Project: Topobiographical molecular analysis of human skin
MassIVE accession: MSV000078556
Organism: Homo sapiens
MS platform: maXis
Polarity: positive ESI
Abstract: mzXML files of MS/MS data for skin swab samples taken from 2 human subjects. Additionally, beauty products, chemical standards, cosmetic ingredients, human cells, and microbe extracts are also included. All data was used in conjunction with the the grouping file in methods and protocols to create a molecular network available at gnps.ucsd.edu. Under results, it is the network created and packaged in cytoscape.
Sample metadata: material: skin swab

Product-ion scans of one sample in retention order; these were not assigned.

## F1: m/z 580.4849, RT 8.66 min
{577.4443, 100}|{568.9349, 91}|{577.9472, 75}|{578.4561, 75}|{571.4156, 43}|{578.9608, 42}|{569.4362, 41}|{173.1536, 37}|{117.0906, 32}|{571.9170, 29}|{569.9354, 28}|{570.4406, 26}|{233.1636, 25}|{572.4102, 25}|{115.1129, 24}|{175.1356, 24}|{365.1378, 24}|{330.7527, 21}|{337.1093, 21}|{145.1169, 19}|{359.2594, 19}|{367.2700, 18}

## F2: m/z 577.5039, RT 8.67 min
{568.9326, 100}|{569.4384, 84}|{571.4092, 59}|{117.0906, 39}|{569.9360, 33}|{337.1066, 33}|{173.1522, 29}|{231.1972, 24}|{365.1372, 23}|{571.9146, 23}|{289.2370, 19}|{115.1121, 18}|{269.7175, 16}|{366.1399, 14}|{298.7420, 13}|{359.2556, 12}|{299.7401, 11}|{250.2092, 10}|{572.4195, 10}|{175.1435, 10}|{405.3168, 9}|{327.7630, 9}

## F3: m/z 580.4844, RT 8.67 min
{577.9497, 100}|{577.4486, 80}|{578.4518, 48}|{568.9301, 40}|{569.4348, 23}|{173.1552, 23}|{569.9341, 22}|{269.7187, 21}|{578.9514, 20}|{571.4153, 18}|{572.4135, 17}|{117.0944, 17}|{115.1112, 15}|{231.1967, 14}|{330.2383, 12}|{175.1319, 11}|{243.1753, 11}|{233.1730, 10}|{414.8264, 10}|{394.8125, 9}|{487.3262, 9}|{298.7361, 8}

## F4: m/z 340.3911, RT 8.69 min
{338.1078, 100}|{163.0757, 85}|{105.0340, 37}|{284.2998, 5}|{296.9070, 5}|{311.1821, 5}|{133.9887, 5}|{241.0794, 5}|{322.3207, 5}|{111.1149, 4}|{203.0605, 4}|{120.9863, 4}|{338.3418, 4}|{337.1119, 3}

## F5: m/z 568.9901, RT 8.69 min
{173.1546, 100}|{231.1988, 67}|{269.7206, 65}|{298.7372, 59}|{289.2443, 45}|{347.2855, 43}|{311.2382, 41}|{117.0946, 41}|{327.7596, 39}|{233.1768, 31}|{405.3178, 30}|{241.1987, 28}|{406.3318, 28}|{232.2007, 26}|{243.1862, 26}|{261.2023, 24}|{328.2665, 24}|{357.7761, 24}|{365.2950, 24}|{214.1557, 23}|{174.1542, 22}|{301.7122, 22}

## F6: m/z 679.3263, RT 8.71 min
{365.1363, 100}|{337.1049, 59}|{366.1390, 19}|{338.1058, 16}|{367.1417, 6}|{261.1108, 3}|{141.1258, 2}|{339.1080, 2}

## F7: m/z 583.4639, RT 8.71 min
{579.9231, 100}|{580.4251, 98}|{580.9284, 69}|{572.4107, 26}|{581.4312, 25}|{571.4111, 14}|{571.9186, 12}|{214.1564, 12}|{115.1128, 11}|{173.1513, 11}|{581.9244, 8}|{429.2827, 7}|{231.1980, 7}|{369.2642, 7}|{234.1948, 6}|{272.1963, 6}|{572.9106, 6}|{243.1778, 6}|{371.2357, 6}|{487.3241, 6}|{330.7406, 5}|{331.2337, 5}

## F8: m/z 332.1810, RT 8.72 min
{149.0594, 100}|{105.0341, 25}|{150.0613, 15}|{195.9393, 4}|{106.0365, 4}|{330.2393, 4}|{252.1659, 4}|{296.1778, 4}|{76.0183, 3}|{188.1398, 3}|{267.1611, 3}|{289.9257, 3}

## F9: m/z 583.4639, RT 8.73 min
{580.4275, 100}|{579.9245, 73}|{580.9246, 63}|{571.9145, 40}|{581.4283, 30}|{572.4131, 20}|{214.1528, 17}|{571.4140, 15}|{115.1100, 15}|{173.1536, 12}|{272.1948, 12}|{243.1792, 10}|{330.7419, 9}|{167.0741, 8}|{581.9347, 7}|{397.8008, 7}|{558.0160, 7}|{570.7687, 7}|{572.9445, 7}|{155.1076, 7}|{388.2938, 7}|{233.1748, 6}

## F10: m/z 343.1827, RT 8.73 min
{163.0753, 100}|{105.0324, 29}|{164.0798, 10}|{106.0367, 9}|{341.2647, 7}|{296.1848, 5}|{287.2003, 5}|{143.1144, 5}|{209.1486, 5}|{280.7242, 5}|{307.1899, 5}|{341.1270, 5}

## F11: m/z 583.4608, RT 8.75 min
{580.4270, 100}|{579.9222, 75}|{580.9258, 68}|{581.4292, 33}|{572.4191, 18}|{243.1807, 18}|{571.9123, 18}|{272.2003, 15}|{185.1307, 13}|{302.2270, 11}|{413.9054, 11}|{429.2738, 11}|{571.4069, 11}|{174.1565, 11}|{581.4840, 11}|{251.1882, 10}|{235.9976, 9}|{571.4434, 9}|{311.2137, 8}|{581.8909, 8}|{581.9290, 8}|{301.2222, 8}

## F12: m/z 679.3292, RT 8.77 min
{365.1359, 100}|{337.1063, 35}|{366.1396, 17}|{338.1063, 8}|{367.1428, 4}|{339.1102, 2}

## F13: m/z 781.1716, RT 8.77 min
{365.1349, 100}|{115.1111, 28}|{366.1390, 28}|{175.1319, 25}|{371.2368, 22}|{779.5930, 18}|{189.1036, 17}|{242.1888, 17}|{736.9044, 17}|{313.1948, 16}|{407.3261, 16}|{231.1921, 16}|{329.2499, 16}|{423.2401, 16}|{699.7353, 15}|{367.1342, 14}|{440.1302, 14}|{441.2696, 14}|{738.5190, 14}|{757.6819, 14}|{773.5582, 14}|{115.0791, 14}

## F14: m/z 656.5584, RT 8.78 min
{338.1057, 100}|{647.9840, 87}|{648.4862, 82}|{337.1023, 77}|{157.1175, 71}|{115.0755, 67}|{339.1086, 64}|{654.0046, 62}|{118.0930, 48}|{240.2435, 46}|{318.1792, 41}|{429.3853, 41}|{399.2531, 39}|{637.3049, 39}|{233.1716, 38}|{254.8279, 38}|{404.8222, 38}|{453.8413, 38}|{291.1896, 36}|{473.3564, 36}|{591.7381, 36}|{653.4469, 36}

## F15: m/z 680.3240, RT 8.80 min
{365.1362, 100}|{337.1056, 45}|{366.1402, 21}|{338.1079, 13}|{367.1363, 3}|{495.2759, 2}

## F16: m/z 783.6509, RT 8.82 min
{365.1370, 100}|{780.5930, 68}|{781.0950, 65}|{781.5913, 56}|{782.0975, 43}|{173.1524, 25}|{366.1359, 21}|{117.0913, 12}|{231.1970, 12}|{775.0492, 12}|{772.0709, 11}|{337.1024, 11}|{115.1110, 10}|{563.3782, 9}|{121.1023, 8}|{356.7971, 8}|{780.1978, 7}|{175.1373, 7}|{146.1053, 7}|{461.8351, 7}|{717.7529, 7}|{772.5757, 7}

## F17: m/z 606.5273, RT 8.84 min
{365.1370, 100}|{598.4555, 62}|{600.9346, 54}|{597.9578, 45}|{366.1375, 39}|{367.1349, 33}|{267.1609, 26}|{523.9262, 25}|{542.4172, 22}|{598.1160, 22}|{133.0814, 21}|{203.1628, 21}|{283.2686, 21}|{301.7160, 21}|{123.9461, 20}|{151.1102, 20}|{285.8141, 20}|{573.1085, 20}|{579.9063, 20}|{600.4315, 20}|{173.1548, 19}|{308.2400, 19}

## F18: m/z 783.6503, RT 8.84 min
{781.0941, 100}|{781.5925, 92}|{780.5953, 77}|{365.1355, 61}|{782.0938, 46}|{366.1406, 16}|{231.1935, 11}|{115.1133, 11}|{173.1525, 10}|{174.1550, 9}|{233.1747, 8}|{772.0785, 6}|{175.1366, 6}|{772.5876, 6}|{781.4504, 6}|{781.8654, 6}|{337.1053, 5}|{298.7419, 5}|{780.6865, 5}|{232.2046, 4}|{290.2240, 4}|{427.3245, 4}

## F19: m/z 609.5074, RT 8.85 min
{606.9702, 100}|{607.4678, 98}|{606.4682, 86}|{173.1537, 51}|{424.3623, 47}|{600.4383, 36}|{175.1312, 34}|{599.4794, 33}|{226.9547, 32}|{597.9519, 31}|{213.1501, 26}|{231.2010, 22}|{356.7694, 21}|{423.3600, 21}|{298.7603, 20}|{330.2403, 20}|{185.1333, 20}|{366.1358, 20}|{272.1992, 19}|{598.4998, 19}|{600.9284, 19}|{357.2953, 18}

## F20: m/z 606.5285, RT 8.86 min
{597.9559, 100}|{598.4541, 65}|{173.1540, 53}|{598.9586, 46}|{365.1374, 32}|{337.1007, 30}|{175.1336, 24}|{261.1116, 23}|{269.7234, 22}|{289.2397, 22}|{298.7372, 21}|{101.0970, 20}|{270.2193, 19}|{356.7842, 19}|{600.4421, 19}|{423.3578, 16}|{603.3559, 15}|{267.1580, 14}|{293.7093, 14}|{597.4302, 13}|{369.2502, 12}|{311.2228, 12}

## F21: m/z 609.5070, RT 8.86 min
{606.9713, 100}|{606.4713, 89}|{607.4712, 54}|{423.3633, 45}|{597.9534, 44}|{598.4562, 38}|{607.9789, 22}|{598.9623, 22}|{600.9421, 20}|{365.1348, 16}|{301.2183, 15}|{298.7498, 15}|{175.1317, 14}|{424.3630, 14}|{299.2399, 13}|{600.4320, 13}|{173.1526, 12}|{607.7476, 12}|{192.9563, 11}|{599.4683, 11}|{269.7248, 9}|{556.4017, 9}

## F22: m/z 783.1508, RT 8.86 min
{780.5928, 100}|{365.1357, 86}|{781.0994, 84}|{781.5967, 35}|{173.1524, 19}|{115.1099, 13}|{233.1742, 12}|{367.1428, 11}|{175.1314, 10}|{366.1370, 10}|{780.1176, 9}|{779.6020, 8}|{337.1064, 8}|{358.3105, 7}|{436.9623, 7}|{643.4587, 7}|{554.2231, 6}|{744.0196, 6}|{255.2346, 6}|{359.2595, 6}|{773.1093, 6}|{297.8123, 6}

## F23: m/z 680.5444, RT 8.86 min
{365.1373, 100}|{337.1053, 52}|{366.1408, 31}|{338.1073, 13}|{663.4557, 9}|{383.1382, 8}|{664.4550, 6}|{327.0742, 6}|{439.2064, 5}|{367.1380, 5}|{339.1067, 5}|{384.1387, 3}|{680.5483, 3}|{257.8682, 2}|{440.2003, 2}|{283.2708, 2}|{495.2625, 2}|{607.3849, 2}

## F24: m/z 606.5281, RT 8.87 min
{597.9546, 100}|{598.4544, 55}|{173.1533, 35}|{600.4359, 31}|{598.9572, 30}|{600.9362, 20}|{175.1334, 18}|{365.1376, 17}|{231.1926, 17}|{115.1110, 16}|{233.1759, 13}|{327.7645, 13}|{309.2184, 13}|{328.2615, 13}|{269.7191, 12}|{272.1969, 11}|{601.4337, 11}|{298.7397, 10}|{291.2155, 9}|{366.1390, 9}|{414.8239, 9}|{215.1573, 8}

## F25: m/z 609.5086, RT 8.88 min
{606.9689, 100}|{606.4695, 88}|{607.4703, 51}|{597.9571, 49}|{598.9590, 29}|{173.1549, 28}|{115.1117, 23}|{423.3572, 22}|{600.4346, 20}|{598.4551, 20}|{607.9725, 14}|{600.9331, 13}|{231.1929, 9}|{267.1578, 8}|{243.1753, 8}|{331.2543, 8}|{174.1570, 7}|{117.0911, 7}|{249.2095, 6}|{359.7582, 6}|{369.2729, 6}|{337.1068, 6}

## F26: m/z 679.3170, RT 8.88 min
{365.1362, 100}|{337.1049, 45}|{663.4509, 27}|{366.1382, 22}|{338.1089, 15}|{664.4573, 8}|{439.2071, 7}|{495.2652, 7}|{367.1416, 6}|{383.1380, 5}|{607.3823, 5}|{327.0795, 5}|{251.0479, 4}|{496.2732, 3}|{307.1111, 3}|{283.2621, 3}|{269.7149, 3}|{440.2106, 3}|{261.1091, 2}|{328.0827, 2}

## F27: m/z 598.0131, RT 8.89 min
{173.1546, 100}|{115.1120, 54}|{269.7191, 48}|{231.1919, 43}|{175.1304, 31}|{243.1733, 31}|{309.2303, 30}|{330.2423, 28}|{117.0911, 27}|{356.7834, 25}|{327.7687, 24}|{233.1746, 24}|{289.2382, 22}|{249.2006, 21}|{298.7422, 19}|{241.1989, 18}|{270.2269, 18}|{514.3674, 17}|{159.1359, 16}|{472.8463, 16}|{109.1017, 15}|{290.2440, 15}

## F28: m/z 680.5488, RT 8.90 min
{365.1371, 100}|{337.1060, 43}|{366.1389, 31}|{383.1417, 19}|{663.4529, 19}|{664.4567, 12}|{327.0796, 12}|{439.2051, 10}|{338.1110, 10}|{495.2623, 9}|{665.4700, 7}|{440.2060, 5}|{367.1410, 4}|{251.0463, 4}|{496.2703, 4}|{339.1104, 3}|{384.1377, 2}|{607.3995, 2}|{263.1693, 2}|{307.1236, 2}

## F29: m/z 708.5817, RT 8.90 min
{365.1357, 100}|{366.1394, 20}|{663.4542, 14}|{383.1410, 11}|{439.2038, 7}|{367.1404, 5}|{495.2633, 5}|{664.4581, 5}|{440.2136, 4}|{384.1459, 3}|{665.4670, 2}|{327.0762, 2}

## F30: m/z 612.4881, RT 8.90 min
{609.4484, 100}|{608.9466, 77}|{609.9481, 62}|{610.4488, 31}|{600.9354, 18}|{610.9473, 16}|{600.4352, 14}|{173.1522, 12}|{601.4340, 10}|{231.1942, 7}|{243.1726, 6}|{214.1582, 6}|{115.1103, 6}|{292.2172, 5}|{371.2386, 5}|{545.3515, 5}|{291.2188, 5}|{365.1303, 5}|{602.4203, 4}|{215.1427, 4}|{429.2702, 4}|{577.4827, 4}

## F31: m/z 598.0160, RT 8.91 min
{173.1550, 100}|{298.7372, 39}|{231.1968, 34}|{269.7208, 31}|{115.1132, 24}|{301.2150, 23}|{233.1734, 22}|{307.7474, 21}|{270.2187, 19}|{327.7630, 17}|{243.1754, 17}|{117.0931, 17}|{214.1562, 17}|{241.1983, 15}|{272.1935, 14}|{289.2351, 14}|{310.2218, 13}|{311.2155, 13}|{596.4985, 13}|{249.2017, 12}|{480.3748, 12}|{175.1326, 11}

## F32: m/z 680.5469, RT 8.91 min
{365.1364, 100}|{337.1062, 49}|{663.4556, 33}|{383.1402, 21}|{366.1389, 19}|{664.4559, 17}|{439.2007, 14}|{327.0775, 9}|{338.1086, 9}|{495.2675, 9}|{367.1433, 6}|{251.0476, 5}|{440.2087, 4}|{307.1146, 4}|{665.4600, 4}|{607.3885, 4}|{384.1448, 4}|{496.2648, 3}|{608.3989, 3}|{243.0994, 2}|{441.2046, 2}|{328.0885, 2}

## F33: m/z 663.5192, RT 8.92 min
{383.1442, 100}|{439.2010, 94}|{327.0780, 80}|{328.0807, 75}|{607.3882, 74}|{608.3983, 41}|{251.0442, 39}|{365.1362, 39}|{551.3382, 31}|{291.2131, 30}|{384.1422, 27}|{427.2950, 24}|{214.1552, 23}|{495.2797, 23}|{658.8147, 23}|{382.1204, 22}|{417.9924, 22}|{177.1091, 21}|{272.2021, 21}|{307.1139, 21}|{409.2707, 21}|{231.0362, 20}

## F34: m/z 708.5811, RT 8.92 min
{365.1357, 100}|{366.1388, 16}|{663.4567, 14}|{383.1398, 11}|{439.2026, 11}|{664.4596, 7}|{327.0775, 6}|{367.1440, 4}|{251.0414, 3}|{384.1466, 3}|{496.2608, 3}|{665.4471, 3}|{607.3916, 3}|{440.2047, 3}|{495.2653, 3}|{328.0823, 2}|{307.1130, 2}|{551.3198, 2}

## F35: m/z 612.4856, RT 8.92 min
{609.4461, 100}|{608.9463, 84}|{609.9496, 74}|{610.4503, 24}|{600.4341, 17}|{600.9324, 14}|{173.1545, 14}|{610.9542, 12}|{243.1752, 11}|{601.4332, 9}|{214.1553, 5}|{272.6963, 5}|{231.1931, 5}|{330.2359, 5}|{543.3795, 5}|{429.2796, 4}|{117.0904, 4}|{289.2404, 4}|{390.2627, 4}|{601.9359, 4}|{371.2346, 4}|{427.2940, 4}

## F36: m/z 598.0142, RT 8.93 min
{173.1534, 100}|{269.7200, 60}|{231.1971, 45}|{233.1753, 44}|{298.7396, 39}|{117.0918, 34}|{299.2428, 33}|{243.1777, 29}|{327.7617, 27}|{115.1122, 26}|{272.1956, 25}|{289.2400, 25}|{232.2033, 23}|{424.3239, 21}|{357.2782, 19}|{356.7772, 18}|{330.2388, 17}|{337.1053, 17}|{174.1545, 17}|{308.2498, 17}|{175.1337, 15}|{116.1137, 15}

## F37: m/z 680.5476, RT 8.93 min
{365.1358, 100}|{663.4520, 55}|{337.1048, 48}|{439.2014, 33}|{366.1389, 27}|{383.1400, 26}|{664.4526, 22}|{495.2632, 16}|{338.1078, 13}|{327.0786, 13}|{665.4583, 8}|{607.3932, 8}|{384.1428, 7}|{367.1395, 5}|{328.0819, 5}|{440.2083, 5}|{184.8923, 4}|{496.2682, 3}|{157.1237, 3}|{368.1421, 3}|{551.3223, 2}|{206.1431, 2}

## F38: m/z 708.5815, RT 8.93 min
{365.1356, 100}|{366.1380, 34}|{663.4518, 24}|{439.2038, 16}|{383.1389, 15}|{664.4542, 9}|{327.0779, 8}|{495.2693, 8}|{367.1415, 5}|{384.1394, 4}|{440.2018, 4}|{307.1050, 3}|{496.2632, 3}|{251.0381, 3}|{323.2970, 3}|{706.5256, 3}|{607.3900, 3}|{363.1645, 3}|{665.4628, 2}

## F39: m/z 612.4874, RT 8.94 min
{609.4465, 100}|{609.9502, 66}|{608.9442, 65}|{610.4456, 32}|{601.4402, 15}|{115.1131, 14}|{173.1529, 10}|{214.1555, 10}|{600.9402, 9}|{231.1965, 8}|{610.9566, 8}|{330.2332, 7}|{337.0999, 6}|{505.3362, 5}|{610.3619, 5}|{243.1768, 5}|{117.0894, 5}|{600.4302, 5}|{365.1372, 5}|{371.2479, 5}|{610.7218, 5}|{311.2182, 4}

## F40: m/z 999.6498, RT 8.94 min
{337.1069, 100}|{685.4354, 24}|{338.1083, 18}|{686.4424, 17}|{785.5317, 6}|{316.2174, 5}|{523.3474, 5}|{171.0003, 5}|{261.0640, 5}|{339.1129, 5}|{184.8950, 5}|{194.9386, 5}|{574.1599, 5}|{591.7429, 5}|{620.5026, 5}|{629.4292, 5}|{686.5553, 5}|{997.2274, 5}|{293.8896, 4}|{337.8261, 4}|{663.5024, 4}|{698.9887, 4}

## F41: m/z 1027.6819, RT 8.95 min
{365.1358, 100}|{366.1398, 35}|{685.4319, 11}|{664.4402, 7}|{367.1486, 7}|{362.8936, 5}|{176.0418, 4}|{322.9207, 4}|{553.3292, 4}|{686.4547, 4}|{688.4636, 4}|{364.7215, 4}|{495.2671, 4}|{1010.8101, 4}|{145.0258, 3}|{251.0432, 3}|{741.5103, 3}|{663.4550, 3}|{687.4523, 3}|{439.2032, 3}|{664.4883, 2}

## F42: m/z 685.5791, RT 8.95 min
{665.4575, 100}|{552.3323, 79}|{496.2706, 71}|{553.3249, 68}|{683.1683, 63}|{683.9659, 54}|{608.3872, 49}|{683.5271, 48}|{337.0986, 46}|{679.4736, 44}|{365.1317, 42}|{495.2607, 40}|{497.2651, 38}|{664.4513, 33}|{682.4850, 33}|{347.1608, 32}|{369.2615, 32}|{611.4287, 32}|{430.2882, 31}|{99.0792, 30}|{177.1197, 30}|{335.2295, 30}

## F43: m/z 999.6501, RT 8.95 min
{337.1051, 100}|{338.1082, 38}|{685.4381, 23}|{686.4464, 15}|{339.1196, 12}|{587.5141, 8}|{340.1398, 8}|{498.2759, 7}|{512.7453, 7}|{223.8940, 6}|{714.7356, 6}|{251.9512, 6}|{342.0197, 6}|{532.8601, 6}|{607.3796, 6}|{305.1720, 6}|{528.7376, 6}|{687.4423, 4}

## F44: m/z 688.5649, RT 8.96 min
{685.4369, 100}|{686.4398, 91}|{686.0139, 49}|{686.5222, 18}|{685.5143, 15}|{365.1395, 12}|{157.1214, 8}|{373.8987, 8}|{541.4214, 8}|{687.0183, 8}|{133.0904, 7}|{680.5727, 7}|{115.0791, 7}|{686.3664, 6}|{205.0856, 6}|{280.8707, 6}|{121.0650, 6}|{243.9464, 6}|{685.9411, 6}|{285.1385, 6}|{296.2360, 6}|{306.8379, 6}

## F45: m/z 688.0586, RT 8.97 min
{685.4329, 100}|{686.4363, 63}|{685.5101, 27}|{686.5175, 15}|{686.0193, 10}|{157.1186, 8}|{678.0490, 8}|{366.1390, 7}|{677.5187, 7}|{684.7802, 6}|{135.0055, 6}|{175.1407, 6}|{115.0737, 5}|{118.0909, 5}|{438.8008, 5}|{453.3248, 5}|{489.9101, 5}|{99.0781, 5}|{133.0932, 5}|{296.1880, 5}|{453.7609, 5}|{264.1829, 5}

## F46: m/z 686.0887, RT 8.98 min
{677.4899, 100}|{553.3402, 89}|{255.1518, 51}|{666.4529, 51}|{544.3860, 49}|{411.3689, 47}|{337.1128, 46}|{677.0115, 46}|{381.1184, 44}|{157.1205, 42}|{285.8573, 42}|{522.8974, 42}|{552.3436, 42}|{291.2168, 40}|{349.2792, 40}|{677.9713, 40}|{682.8446, 40}|{342.9174, 39}|{686.0919, 39}|{111.0415, 37}|{200.0432, 37}|{233.9647, 37}

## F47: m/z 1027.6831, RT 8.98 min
{365.1347, 100}|{366.1397, 50}|{685.4402, 26}|{367.1446, 10}|{686.4341, 10}|{687.4362, 9}|{1023.7014, 8}|{670.7638, 7}|{337.1104, 7}|{117.0884, 7}|{458.8616, 7}|{607.3843, 7}|{1013.6248, 7}|{818.5535, 6}|{944.0557, 6}|{665.4398, 6}|{345.1669, 6}|{856.7474, 6}|{664.4639, 6}|{663.4532, 4}|{553.3270, 4}

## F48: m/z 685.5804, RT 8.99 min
{665.4525, 100}|{496.2628, 96}|{553.3379, 87}|{366.1387, 63}|{677.4968, 56}|{676.9960, 51}|{666.4586, 44}|{130.0594, 43}|{422.2302, 43}|{365.1374, 41}|{157.1229, 40}|{141.1145, 39}|{554.3486, 39}|{676.5220, 37}|{679.4754, 37}|{682.8145, 37}|{173.1623, 36}|{451.7680, 36}|{678.0018, 36}|{682.7469, 36}|{552.3289, 34}|{243.0961, 33}

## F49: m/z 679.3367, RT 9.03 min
{365.1367, 100}|{337.1057, 42}|{366.1391, 23}|{338.1074, 10}|{663.4547, 9}|{551.3305, 9}|{607.3921, 7}|{664.4574, 6}|{495.2677, 5}|{552.3288, 5}|{339.1087, 4}|{608.3944, 3}|{367.1434, 3}

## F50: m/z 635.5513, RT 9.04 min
{626.9744, 100}|{627.4770, 82}|{365.1278, 74}|{337.0988, 63}|{283.2629, 62}|{429.2910, 55}|{629.9652, 55}|{115.1082, 51}|{298.7395, 51}|{633.4812, 48}|{325.1958, 44}|{627.9839, 40}|{95.0899, 38}|{321.1085, 38}|{243.1740, 37}|{101.0970, 34}|{269.7265, 34}|{627.4314, 33}|{214.1467, 32}|{386.3219, 32}|{628.4577, 32}|{630.9440, 32}

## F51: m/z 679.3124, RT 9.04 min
{365.1367, 100}|{337.1056, 59}|{366.1387, 36}|{663.4503, 14}|{664.4605, 8}|{338.1104, 8}|{367.1444, 6}|{339.1126, 6}|{495.2731, 5}|{383.1374, 4}|{607.3882, 3}|{439.2054, 3}|{283.2574, 3}|{384.1432, 3}|{677.4756, 3}|{440.1970, 3}|{319.2301, 2}|{327.0803, 2}|{290.7112, 2}

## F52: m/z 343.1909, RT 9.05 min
{163.0752, 100}|{105.0327, 44}|{106.0389, 12}|{164.0777, 8}|{165.0706, 6}|{221.1183, 6}|{309.2074, 6}|{326.9599, 5}|{341.3583, 5}

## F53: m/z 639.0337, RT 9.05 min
{635.9944, 100}|{635.4867, 96}|{636.4987, 50}|{627.4799, 43}|{337.1043, 25}|{629.9490, 23}|{173.1517, 23}|{626.9787, 23}|{627.9966, 22}|{630.4529, 22}|{387.2682, 20}|{365.1386, 20}|{630.9473, 20}|{636.9898, 20}|{629.4484, 19}|{637.5274, 18}|{409.2912, 17}|{302.2272, 16}|{379.2890, 16}|{427.2955, 16}|{115.1155, 16}|{298.7440, 16}

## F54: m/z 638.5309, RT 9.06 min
{635.9918, 100}|{635.4908, 75}|{636.4932, 46}|{626.9811, 27}|{173.1539, 24}|{636.9916, 19}|{629.4529, 13}|{427.3044, 11}|{115.1100, 11}|{117.0901, 9}|{328.2601, 8}|{627.4774, 8}|{233.1746, 8}|{635.5625, 8}|{337.1058, 7}|{174.1536, 6}|{447.2950, 6}|{381.1130, 6}|{485.3347, 6}|{602.2260, 6}|{627.9730, 6}|{630.9580, 5}

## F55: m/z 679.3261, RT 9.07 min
{365.1358, 100}|{337.1045, 60}|{366.1376, 23}|{338.1085, 12}|{663.4551, 6}|{283.2654, 4}|{439.2028, 4}|{327.0742, 4}|{676.4656, 3}|{243.0932, 2}|{339.1118, 2}|{367.1469, 2}|{677.4937, 2}|{383.1432, 2}|{676.6128, 2}|{368.1446, 2}|{384.1434, 2}

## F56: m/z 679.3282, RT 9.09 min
{365.1356, 100}|{337.1057, 49}|{366.1390, 26}|{338.1085, 13}|{339.1117, 5}|{663.4557, 4}|{283.2622, 3}|{367.1430, 3}|{327.0795, 3}|{607.3929, 3}|{383.1470, 2}|{495.2716, 2}|{664.4518, 2}|{368.1424, 2}|{677.4404, 2}

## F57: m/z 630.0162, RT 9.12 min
{627.4736, 100}|{173.1541, 57}|{626.9786, 54}|{627.9794, 52}|{233.1760, 44}|{231.1928, 24}|{272.1994, 19}|{289.2346, 19}|{269.7179, 18}|{115.1125, 17}|{422.3504, 17}|{241.2014, 16}|{117.0914, 16}|{283.2582, 16}|{243.1725, 15}|{385.7999, 14}|{330.2397, 13}|{232.1978, 13}|{626.4710, 12}|{628.4811, 12}|{388.2831, 12}|{319.7594, 11}

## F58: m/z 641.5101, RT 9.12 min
{637.9692, 100}|{638.4691, 98}|{638.9684, 62}|{639.4728, 26}|{629.4600, 10}|{630.4624, 9}|{173.1532, 7}|{272.1964, 7}|{629.9550, 6}|{637.4872, 6}|{115.1105, 5}|{639.9736, 5}|{638.8016, 4}|{243.1718, 4}|{330.2395, 4}|{485.3405, 4}|{637.1314, 3}|{159.1389, 3}|{117.0924, 3}|{371.2431, 3}|{411.3626, 3}|{631.4525, 3}

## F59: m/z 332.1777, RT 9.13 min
{149.0594, 100}|{105.0328, 22}|{150.0626, 12}|{151.0680, 3}|{217.0131, 3}|{162.9089, 3}|{107.9687, 3}|{184.8926, 3}|{105.0591, 3}|{109.9047, 3}|{149.0300, 3}|{209.1112, 3}

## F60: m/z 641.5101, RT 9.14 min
{638.4706, 100}|{637.9681, 67}|{638.9718, 51}|{639.4720, 37}|{173.1540, 9}|{629.9564, 8}|{639.9713, 8}|{630.4745, 6}|{115.1111, 6}|{629.4500, 5}|{369.2617, 5}|{117.0908, 4}|{233.1735, 4}|{185.1317, 4}|{214.1467, 4}|{637.4875, 3}|{231.1954, 3}|{234.1771, 3}|{232.1994, 3}|{243.1781, 3}|{366.1355, 3}|{563.4018, 3}

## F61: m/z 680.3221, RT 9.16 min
{365.1368, 100}|{337.1048, 62}|{366.1400, 29}|{338.1086, 16}|{339.1133, 5}|{367.1440, 4}|{439.2052, 3}|{368.1492, 2}|{304.2351, 2}|{655.9453, 2}|{109.0623, 2}|{269.7216, 2}|{362.8976, 2}

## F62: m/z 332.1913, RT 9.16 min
{149.0598, 100}|{105.0323, 22}|{150.0661, 14}|{223.1539, 4}|{151.0954, 4}|{225.1155, 4}|{181.9521, 4}|{141.1211, 3}|{184.9006, 3}

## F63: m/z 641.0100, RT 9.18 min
{637.9617, 100}|{173.1532, 97}|{185.1335, 82}|{243.1747, 78}|{214.1550, 74}|{638.4680, 69}|{272.2006, 48}|{447.2927, 47}|{115.1107, 41}|{117.0896, 35}|{231.1928, 34}|{638.9722, 28}|{505.3274, 27}|{388.2807, 26}|{359.2648, 24}|{365.1380, 23}|{629.9547, 23}|{157.1172, 23}|{347.2806, 23}|{269.7323, 22}|{386.2552, 21}|{233.1729, 21}
